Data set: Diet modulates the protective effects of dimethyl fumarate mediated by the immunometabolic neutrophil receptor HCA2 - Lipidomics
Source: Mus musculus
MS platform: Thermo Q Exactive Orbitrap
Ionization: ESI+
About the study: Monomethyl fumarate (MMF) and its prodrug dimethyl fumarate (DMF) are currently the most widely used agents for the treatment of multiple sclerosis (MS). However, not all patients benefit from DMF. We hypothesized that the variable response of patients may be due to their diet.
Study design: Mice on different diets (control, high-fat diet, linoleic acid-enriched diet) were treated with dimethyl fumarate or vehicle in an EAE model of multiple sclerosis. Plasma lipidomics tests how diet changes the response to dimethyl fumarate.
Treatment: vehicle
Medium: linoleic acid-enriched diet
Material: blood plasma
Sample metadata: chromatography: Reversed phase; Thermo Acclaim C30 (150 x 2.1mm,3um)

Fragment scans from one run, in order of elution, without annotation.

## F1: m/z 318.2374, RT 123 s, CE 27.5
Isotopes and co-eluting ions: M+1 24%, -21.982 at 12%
318.2413 [100]
91.9504 [3]
274.7643 [2]
274.7366 [2]
119.9598 [1]
313.0859 [1]

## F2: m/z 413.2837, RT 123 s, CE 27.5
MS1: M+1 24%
413.2888 [100]
353.0289 [6]
91.9528 [3]
103.9763 [3]
90.9333 [2]

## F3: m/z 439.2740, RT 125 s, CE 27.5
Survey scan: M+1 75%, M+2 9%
219.1751 [100]
221.1114 [31]
439.2785 [11]
91.9543 [1]
91.9485 [1]

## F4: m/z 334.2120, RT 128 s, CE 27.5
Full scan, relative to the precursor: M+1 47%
91.9541 [100]
225.8215 [36]
211.2102 [35]
54.9860 [33]
53.0161 [31]
57.9193 [31]
70.0052 [31]

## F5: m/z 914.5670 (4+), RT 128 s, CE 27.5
309.2793 [100]
595.3293 [61]
1318.4849 [56]
1379.8085 [52]
1304.7336 [49]
283.1742 [47]
491.7361 [46]
429.2276 [44]
404.8934 [42]
274.3227 [36]
415.1887 [36]
279.6931 [36]

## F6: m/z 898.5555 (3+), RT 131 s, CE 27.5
2044.9518 [100]
2162.2498 [95]
2210.9849 [92]
2195.8494 [91]
1804.4240 [84]
804.3548 [83]
1063.7957 [83]
246.9298 [57]
205.7199 [57]

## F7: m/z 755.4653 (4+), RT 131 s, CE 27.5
755.4751 [100]
2067.4492 [6]
1345.2212 [5]
1306.6925 [5]
501.9721 [4]
417.9060 [4]
240.8888 [3]
208.4315 [3]

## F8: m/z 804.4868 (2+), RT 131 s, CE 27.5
133.0863 [100]
177.1127 [37]
490.2967 [36]
431.2189 [28]
184.0733 [27]
281.2491 [23]
1312.7166 [22]
1114.3052 [18]
421.7338 [18]
221.5582 [16]
226.7030 [11]
170.1512 [10]
121.9084 [9]
123.8304 [8]

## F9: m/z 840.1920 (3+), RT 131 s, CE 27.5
309.2804 [100]
307.2635 [83]
177.1121 [80]
1478.1085 [77]
240.9080 [65]
543.8166 [60]
383.5879 [58]
285.4741 [49]
244.0124 [47]
348.7993 [45]
180.7338 [45]
185.7315 [42]

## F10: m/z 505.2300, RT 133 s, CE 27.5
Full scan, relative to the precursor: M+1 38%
91.9506 [100]
146.9828 [74]
505.2286 [44]
503.0664 [38]
90.0943 [34]
81.9693 [31]
64.9699 [31]

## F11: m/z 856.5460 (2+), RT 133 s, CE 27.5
133.0864 [100]
325.2746 [54]
177.1118 [49]
309.2787 [43]
508.5750 [38]
508.6496 [30]
577.1031 [25]
401.2295 [25]
243.1245 [19]
184.0730 [19]
259.9718 [18]
176.7140 [17]
250.5696 [15]
209.7050 [15]
158.6774 [14]

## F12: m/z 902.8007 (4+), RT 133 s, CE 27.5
309.2788 [100]
1513.6704 [81]
1954.5349 [74]
307.2656 [72]
890.2850 [63]
506.4802 [55]
549.5439 [51]
274.3206 [49]

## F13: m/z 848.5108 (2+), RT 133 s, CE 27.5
133.0864 [100]
177.1118 [29]
309.2791 [25]
743.1206 [13]
701.8137 [13]
853.1880 [12]
175.0963 [11]
222.6519 [10]
175.0062 [10]
296.9483 [9]
162.8255 [8]
174.6563 [8]
159.1083 [7]
131.0708 [7]
117.2619 [7]

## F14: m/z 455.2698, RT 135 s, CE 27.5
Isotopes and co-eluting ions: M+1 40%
219.1751 [100]
120.0813 [24]
237.1063 [17]
455.2743 [10]

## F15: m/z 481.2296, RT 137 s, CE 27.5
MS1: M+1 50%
481.2338 [100]
146.9819 [55]
91.9516 [49]
184.0743 [36]
104.1076 [19]
335.2597 [13]
90.9038 [11]
185.0785 [11]
86.9642 [10]
101.9007 [10]
52.9968 [9]

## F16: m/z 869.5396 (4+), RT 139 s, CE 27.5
309.2802 [100]
307.2640 [79]
1291.1316 [50]
3216.0547 [49]
283.1771 [43]
308.2689 [39]
713.3149 [36]
635.8281 [35]
872.9783 [35]

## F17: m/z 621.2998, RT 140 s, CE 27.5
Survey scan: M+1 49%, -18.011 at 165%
91.9505 [100]
269.2273 [85]
361.2755 [50]
287.2369 [44]
89.0602 [23]
295.1978 [23]
156.1779 [22]
132.8587 [21]
96.8913 [19]

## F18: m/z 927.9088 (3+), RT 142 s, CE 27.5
307.2642 [100]
1796.5734 [63]
2131.2473 [53]
309.2807 [42]
1123.4310 [42]
283.1740 [41]
570.5193 [39]
221.0480 [34]
199.8081 [25]

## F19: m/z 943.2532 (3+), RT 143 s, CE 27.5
309.2802 [100]
307.2643 [71]
1456.8379 [48]
1400.6525 [46]
1341.0013 [45]
873.1696 [43]
808.2440 [42]
349.6950 [40]
690.7803 [36]
283.1752 [34]

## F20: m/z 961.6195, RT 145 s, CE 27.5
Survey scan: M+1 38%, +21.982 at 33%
184.0739 [100]
104.1073 [87]
468.3096 [34]
494.3256 [30]
450.2995 [9]
476.3156 [8]
86.0966 [5]
89.0600 [2]
258.1102 [2]
91.9510 [2]
133.0868 [1]
87.0443 [1]

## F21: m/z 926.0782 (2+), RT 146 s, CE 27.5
133.0864 [100]
309.2794 [78]
177.1128 [37]
310.2833 [14]
1118.7250 [13]
682.7563 [12]
271.0430 [11]
131.0703 [10]
216.3603 [10]
162.1535 [10]
147.1422 [7]
136.1584 [6]

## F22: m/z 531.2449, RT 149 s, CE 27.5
531.2503 [100]
91.9494 [60]
146.9826 [56]
104.1074 [51]
184.0738 [42]
407.2519 [29]
450.0922 [28]
310.9149 [26]
297.9371 [24]
145.9975 [24]
158.1102 [22]
59.0309 [20]
59.0276 [19]

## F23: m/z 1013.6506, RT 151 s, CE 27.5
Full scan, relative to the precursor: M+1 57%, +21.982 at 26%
184.0739 [100]
104.1073 [24]
494.3258 [13]
520.3421 [5]
86.0966 [4]
476.3159 [3]
502.3317 [2]
125.0002 [1]

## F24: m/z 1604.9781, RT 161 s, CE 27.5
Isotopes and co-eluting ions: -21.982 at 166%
483.2497 [100]
542.3242 [70]
507.2508 [53]
566.3233 [26]
483.3182 [7]
1494.5836 [5]
289.0256 [5]
647.6075 [5]
690.6060 [5]
750.2008 [5]
146.9817 [5]
460.2020 [4]
242.6843 [4]
312.9546 [4]
196.1875 [3]
184.0741 [3]
195.6516 [3]
131.1643 [3]
120.9717 [3]
200.1111 [3]
131.7099 [3]
148.5302 [3]
127.1730 [2]

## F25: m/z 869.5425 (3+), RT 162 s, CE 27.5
309.2799 [100]
307.2644 [64]
327.2028 [16]
239.1481 [14]
308.2647 [12]
199.0968 [12]
371.2304 [11]
287.1496 [10]
331.1751 [10]
313.1642 [9]
243.1221 [9]
221.1382 [9]
283.2655 [8]
1066.5620 [8]
505.8610 [7]
283.1773 [7]
302.0863 [6]

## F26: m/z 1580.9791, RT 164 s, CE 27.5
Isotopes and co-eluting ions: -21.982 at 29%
483.2502 [100]
542.3237 [77]
534.3588 [4]
146.9815 [3]
484.2548 [2]
184.0740 [2]
1123.6146 [2]
483.1470 [2]
337.2751 [2]
563.0554 [2]
198.0903 [1]
305.9996 [1]
227.8573 [1]

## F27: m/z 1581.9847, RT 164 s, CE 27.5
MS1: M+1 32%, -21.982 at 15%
483.2499 [100]
542.3232 [70]
484.2521 [33]
543.3262 [29]
146.9818 [6]
1490.6821 [3]
534.3568 [2]
572.5208 [2]
714.2856 [2]
645.4231 [2]
841.3021 [2]
289.5582 [2]
184.0718 [2]
483.1897 [1]
137.4134 [1]
136.9741 [1]

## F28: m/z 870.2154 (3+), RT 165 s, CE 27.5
309.2796 [100]
307.2635 [19]
310.2841 [16]
283.1756 [11]
327.2031 [9]
371.2316 [7]
221.1389 [7]
239.1495 [7]
459.2827 [5]
243.1232 [5]
463.2557 [5]
415.2562 [5]
331.1775 [5]
195.1234 [5]
287.1491 [4]
283.2631 [4]
199.0969 [4]
308.2670 [4]
419.2289 [4]
375.2053 [3]
281.2474 [3]
507.2878 [3]
1523.8182 [3]
551.3132 [3]
1644.0701 [3]
2184.8640 [3]
328.2085 [3]
846.2998 [3]

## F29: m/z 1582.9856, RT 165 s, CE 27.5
483.2504 [100]
542.3222 [62]
484.2532 [48]
543.3263 [32]
544.3339 [15]
184.0740 [12]
485.2574 [11]
483.3181 [8]
520.3408 [6]
1191.0178 [5]
574.9042 [5]
146.9816 [5]
233.8875 [5]
370.1288 [4]
462.0359 [4]
193.7124 [4]
296.9587 [4]
224.7186 [4]
172.3644 [4]
275.7760 [4]
195.7712 [3]
167.5543 [3]
143.2268 [3]
112.8691 [3]

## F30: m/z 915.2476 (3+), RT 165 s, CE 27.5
309.2795 [100]
310.2837 [33]
283.1758 [10]
327.2025 [10]
239.1503 [9]
371.2287 [8]
415.2565 [7]
221.1382 [5]
307.2639 [5]
311.2860 [5]
283.2641 [5]
419.2321 [4]
459.2790 [4]
571.6131 [4]
243.1229 [3]
438.7229 [3]
260.2865 [3]
191.6064 [2]

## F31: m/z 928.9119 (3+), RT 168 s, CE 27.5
309.2794 [100]
310.2826 [15]
327.2024 [7]
239.1491 [5]
283.1755 [5]
371.2288 [5]
415.2570 [3]
375.2018 [3]
419.2321 [3]
463.2527 [3]
243.1237 [3]
221.1385 [3]
331.1763 [3]
199.0968 [2]
307.2643 [2]
459.2824 [2]
503.3101 [2]
577.9547 [2]
287.1491 [2]
711.4935 [2]
283.2634 [2]
355.3767 [2]
777.0255 [2]
414.6428 [2]
419.1729 [1]
273.4948 [1]
196.2018 [1]
265.1671 [1]

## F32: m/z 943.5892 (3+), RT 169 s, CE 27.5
309.2796 [100]
310.2830 [17]
283.1757 [7]
327.2019 [6]
371.2297 [6]
221.1388 [5]
415.2563 [4]
375.2035 [4]
463.2581 [3]
459.2849 [3]
239.1494 [3]
331.1769 [3]
287.1486 [3]
195.1232 [3]
2265.9822 [3]
307.2644 [2]
419.2278 [2]
507.2804 [2]
964.7534 [2]
551.3101 [2]
1832.3689 [2]
998.6721 [2]
265.2547 [2]
730.3763 [2]
312.0764 [2]
210.9567 [2]
199.0976 [1]
256.3145 [1]

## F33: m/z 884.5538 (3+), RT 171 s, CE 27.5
309.2796 [100]
310.2831 [15]
239.1491 [8]
283.1761 [8]
327.2004 [7]
221.1389 [6]
371.2295 [5]
287.1494 [4]
331.1779 [4]
375.2026 [4]
283.2640 [4]
419.2307 [4]
243.1237 [3]
415.2532 [3]
307.2643 [3]
199.0969 [2]
195.1230 [2]
518.3302 [2]
507.2860 [2]
1611.1322 [2]
265.2529 [2]
309.3317 [2]
909.8428 [2]
1088.5122 [1]
311.2836 [1]
269.1400 [1]
551.2980 [1]
459.2779 [1]

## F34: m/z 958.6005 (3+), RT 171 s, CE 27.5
309.2796 [100]
310.2836 [22]
283.1772 [8]
307.2641 [7]
327.2028 [7]
371.2276 [4]
415.2562 [4]
463.2568 [4]
221.1388 [4]
239.1488 [4]
419.2285 [4]
551.3057 [3]
243.1236 [3]
199.0964 [3]
507.2788 [3]
287.1494 [3]
459.2820 [3]
375.2021 [3]
308.2664 [2]
283.2649 [2]
311.2878 [2]
353.3058 [2]
999.9763 [2]
553.1384 [2]
1615.4998 [2]
1111.8806 [2]
460.2795 [2]
424.9228 [2]

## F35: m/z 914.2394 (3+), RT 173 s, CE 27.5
309.2795 [100]
310.2829 [14]
307.2643 [10]
283.1761 [7]
327.2032 [6]
239.1492 [5]
415.2569 [4]
371.2307 [4]
463.2567 [3]
419.2329 [3]
375.2030 [3]
287.1508 [3]
221.1400 [3]
243.1245 [3]
547.3553 [3]
546.3585 [3]
195.1236 [2]
507.2836 [2]
353.3083 [2]
308.2687 [2]
199.0973 [2]
551.3127 [2]
331.1782 [2]
503.3112 [2]
459.2834 [2]
219.1244 [2]
283.2646 [2]
265.2549 [1]

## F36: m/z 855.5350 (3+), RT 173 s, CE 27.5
309.2796 [100]
177.1127 [20]
310.2832 [17]
283.1759 [7]
327.2016 [7]
239.1488 [6]
371.2301 [5]
375.2032 [4]
287.1496 [4]
331.1757 [4]
199.0966 [4]
415.2544 [3]
283.2636 [3]
221.1389 [3]
195.1228 [3]
463.2567 [3]
243.1231 [3]
419.2296 [2]
459.2821 [2]
353.3059 [2]
178.1163 [2]
507.2820 [2]
503.3107 [1]
309.3314 [1]
313.1664 [1]
265.2527 [1]
1501.9398 [1]
284.1812 [1]

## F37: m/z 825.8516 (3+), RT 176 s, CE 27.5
309.2795 [100]
177.1126 [23]
310.2833 [16]
307.2636 [11]
283.1760 [10]
239.1497 [8]
283.2635 [7]
327.2010 [7]
221.1388 [6]
195.1230 [5]
175.0966 [5]
375.2032 [5]
331.1765 [5]
287.1492 [4]
371.2299 [4]
243.1235 [4]
463.2575 [4]
199.0971 [4]
415.2532 [3]
308.2674 [3]
551.3120 [3]
419.2327 [3]
459.2822 [2]
2064.9512 [2]
507.2860 [2]
1393.2156 [2]
1381.9932 [2]
420.2325 [2]

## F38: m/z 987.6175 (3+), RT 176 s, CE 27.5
309.2795 [100]
310.2832 [17]
283.1758 [6]
327.2012 [5]
371.2283 [4]
415.2542 [4]
221.1393 [3]
419.2278 [3]
2269.8110 [3]
287.1490 [3]
375.2040 [3]
463.2565 [3]
2021.0950 [3]
551.3043 [3]
243.1240 [3]
239.1491 [2]
1398.7529 [2]
581.9425 [2]
385.4709 [2]
219.1243 [2]

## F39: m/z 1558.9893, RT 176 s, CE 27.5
518.3224 [100]
459.2497 [79]
509.2651 [43]
568.3405 [29]
146.9818 [27]
313.2737 [14]
1493.9800 [10]
1075.2054 [8]
379.3345 [7]
186.9718 [6]
194.4474 [5]
241.0921 [5]

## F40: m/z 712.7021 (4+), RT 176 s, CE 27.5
309.2796 [100]
310.2826 [24]
283.2639 [22]
307.2646 [16]
283.1759 [10]
327.2014 [8]
239.1493 [7]
1039.6855 [7]
977.5270 [7]
1709.1646 [7]
1970.2678 [7]
1056.0444 [6]
243.1239 [6]
1101.4512 [6]
1233.8230 [6]
739.4737 [5]
530.6789 [5]
221.1373 [5]
1286.8911 [5]
195.1232 [5]
371.2293 [5]
603.7383 [5]
540.7785 [5]
331.1773 [5]
308.2657 [4]
219.9800 [4]
240.4291 [4]
201.1134 [4]

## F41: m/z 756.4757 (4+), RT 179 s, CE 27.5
309.2793 [100]
310.2830 [21]
239.1495 [7]
283.1768 [6]
327.2021 [5]
221.1390 [4]
459.2820 [4]
375.2021 [4]
331.1768 [4]
283.2631 [4]
419.2300 [4]
243.1219 [3]
415.2543 [3]
371.2303 [3]
287.1517 [3]
2524.5815 [3]
311.2847 [2]
503.3138 [2]
265.2527 [2]
219.1230 [2]
294.6671 [2]
495.2293 [2]
307.2635 [2]
247.3419 [1]
241.4474 [1]
332.2755 [1]

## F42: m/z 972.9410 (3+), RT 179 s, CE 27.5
309.2795 [100]
310.2831 [16]
283.1765 [5]
371.2302 [4]
327.2034 [4]
419.2299 [3]
243.1239 [2]
375.2037 [2]
221.1390 [2]
518.3254 [2]
287.1513 [2]
239.1495 [2]
2233.3491 [2]
415.2568 [2]
2358.4761 [2]
331.1781 [2]
503.3052 [2]
225.1129 [2]
1599.8390 [2]
1229.7573 [1]
620.3553 [1]
265.2533 [1]
226.0136 [1]
266.2296 [1]
309.1951 [1]
284.2690 [1]

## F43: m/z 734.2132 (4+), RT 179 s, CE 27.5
309.2795 [100]
310.2834 [18]
283.2640 [7]
283.1768 [7]
327.2016 [7]
239.1492 [6]
221.1386 [5]
287.1489 [4]
371.2280 [4]
243.1233 [3]
265.2531 [3]
331.1735 [3]
415.2542 [3]
1716.7928 [3]
503.3045 [3]
831.5588 [3]
375.2046 [3]
434.0519 [2]
259.4857 [2]
353.3053 [2]
385.6624 [2]
201.1109 [2]
240.1523 [2]

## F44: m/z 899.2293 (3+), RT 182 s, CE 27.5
309.2797 [100]
310.2831 [9]
283.1755 [5]
327.2031 [5]
371.2292 [5]
239.1493 [4]
463.2546 [3]
243.1230 [3]
331.1761 [3]
221.1387 [3]
287.1497 [3]
415.2550 [3]
375.2033 [3]
419.2288 [3]
199.0967 [3]
507.2848 [2]
459.2821 [2]
195.1230 [2]
269.1376 [2]
247.2429 [1]
265.2551 [1]
1098.3948 [1]

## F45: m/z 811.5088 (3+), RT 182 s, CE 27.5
309.2796 [100]
177.1128 [18]
310.2826 [18]
239.1496 [7]
283.1765 [6]
371.2278 [6]
327.2018 [5]
175.0968 [5]
283.2645 [4]
331.1766 [4]
195.1228 [4]
221.1386 [3]
287.1502 [3]
243.1234 [3]
199.0967 [3]
375.2017 [3]
419.2298 [3]
463.2568 [2]
415.2553 [2]
184.0737 [2]
353.3077 [2]
1217.1381 [2]
265.2528 [1]
1511.9315 [1]
309.3317 [1]
929.9704 [1]
866.7873 [1]
968.7806 [1]

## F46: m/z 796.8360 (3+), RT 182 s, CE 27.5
309.2795 [100]
310.2827 [20]
177.1126 [20]
283.2629 [10]
283.1756 [8]
239.1497 [6]
195.1232 [6]
327.2024 [6]
371.2297 [6]
331.1759 [5]
287.1501 [4]
199.0974 [4]
415.2559 [3]
175.0965 [3]
243.1234 [3]
2104.9062 [3]
309.3314 [2]
184.0736 [2]
289.0020 [2]
265.2543 [2]
178.1151 [2]
270.0508 [1]
258.4333 [1]
190.1348 [1]

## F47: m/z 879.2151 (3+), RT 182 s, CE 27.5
309.2795 [100]
310.2833 [14]
283.1760 [5]
327.2021 [5]
239.1489 [5]
287.1509 [4]
371.2298 [4]
375.2030 [3]
463.2531 [3]
195.1236 [3]
243.1230 [3]
221.1383 [2]
459.2809 [2]
199.0969 [2]
184.0736 [2]
283.2625 [2]
415.2532 [2]
479.7001 [2]
925.1712 [2]
331.1763 [2]
198.6779 [1]
219.1236 [1]
225.1345 [1]
181.0865 [1]
237.8571 [1]
309.2509 [1]

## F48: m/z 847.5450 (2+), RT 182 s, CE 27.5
307.2638 [100]
133.0864 [98]
283.2638 [49]
177.1129 [30]
309.2797 [19]
284.2671 [12]
283.1755 [11]
155.0701 [9]
375.2035 [9]
331.1775 [9]
327.2043 [8]
175.0968 [8]
137.0595 [6]
308.2706 [6]
811.8316 [6]
239.1504 [6]
463.2579 [5]
131.0701 [5]
195.1220 [5]
287.1497 [5]
719.4391 [5]
121.1009 [5]
581.7090 [4]
123.1168 [4]
243.1235 [4]
134.0888 [4]
381.7783 [4]
178.1170 [4]

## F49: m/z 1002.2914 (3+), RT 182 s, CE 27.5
309.2795 [100]
310.2834 [16]
307.2643 [15]
375.2057 [6]
283.1773 [6]
371.2292 [6]
2911.4690 [6]
327.2030 [6]
988.2546 [5]
907.4188 [5]
2440.1956 [5]
415.2564 [4]
239.1493 [4]
771.6558 [4]
1261.1931 [4]
221.1386 [4]
1346.1469 [4]
405.4523 [3]
287.1505 [3]
213.4194 [2]

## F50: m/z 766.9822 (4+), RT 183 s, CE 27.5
309.2796 [100]
310.2842 [10]
283.1767 [5]
309.3147 [5]
287.1506 [5]
327.2014 [5]
1659.2155 [4]
221.1402 [4]
2178.5222 [3]
2210.3469 [3]
1209.9072 [3]
375.2054 [3]
463.2632 [3]
331.1773 [3]
239.1492 [3]
419.2309 [3]
230.3105 [2]

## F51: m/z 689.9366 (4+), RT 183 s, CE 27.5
309.2797 [100]
283.2644 [34]
310.2838 [17]
2638.9629 [13]
793.0977 [11]
835.4630 [11]
628.5125 [9]
492.0346 [8]
223.3187 [7]
